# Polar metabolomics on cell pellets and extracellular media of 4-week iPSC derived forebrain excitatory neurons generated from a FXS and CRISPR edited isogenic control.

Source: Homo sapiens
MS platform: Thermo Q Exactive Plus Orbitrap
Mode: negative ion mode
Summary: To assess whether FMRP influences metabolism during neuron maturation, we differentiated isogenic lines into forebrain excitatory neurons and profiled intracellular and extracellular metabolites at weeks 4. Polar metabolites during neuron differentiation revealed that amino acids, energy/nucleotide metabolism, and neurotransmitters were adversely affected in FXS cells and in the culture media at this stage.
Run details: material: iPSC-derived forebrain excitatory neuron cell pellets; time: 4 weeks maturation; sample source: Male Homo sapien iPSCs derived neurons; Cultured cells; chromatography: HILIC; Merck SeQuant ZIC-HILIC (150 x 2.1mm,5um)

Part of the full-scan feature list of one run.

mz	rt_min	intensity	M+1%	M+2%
91.029	0.23	2.5e6	-	-
166.054	0.23	1.0e6	-	-
107.035	0.25	7.0e6	-	-
92.024	0.25	1.4e6	5	-
166.053	0.37	1.1e6	-	-
166.053	0.50	1.1e6	-	-
106.040	0.57	1.9e7	-	-
107.024	0.57	1.0e6	-	-
106.040	0.62	1.2e7	-	-
83.024	0.69	4.8e6	-	-
136.051	0.69	1.4e6	-	-
107.035	0.93	8.8e6	-	-
83.024	0.98	4.5e6	-	-
106.040	1.20	3.0e7	5	-
83.024	1.20	7.4e6	-	-
91.029	1.20	5.0e6	-	-
107.035	1.22	1.1e7	-	-
106.040	1.46	2.7e7	-	-
106.040	1.56	4.0e7	-	-
107.035	1.58	1.7e7	-	-
119.060	1.58	8.6e5	-	-
135.067	1.58	8.1e5	-	-
83.024	1.61	9.5e6	-	-
91.029	1.61	6.7e6	-	-
123.055	1.61	2.7e6	-	-
110.035	1.61	2.0e6	-	-
134.071	1.61	1.1e6	-	-
188.057	1.61	8.1e5	-	-
83.024	1.75	8.9e6	-	-
100.998	1.77	9.4e5	-	-
106.040	1.85	3.1e7	-	-
885.552	1.89	1.1e6	55	-
887.567	1.89	8.5e5	39	-
265.148	1.90	1.8e6	14	4
325.185	1.90	1.4e6	17	4
311.169	1.92	1.8e6	16	1
161.046	1.92	1.2e6	-	-
297.153	1.92	9.8e5	14	-
212.094	1.92	8.7e5	-	-
766.541	1.94	8.3e5	53	-
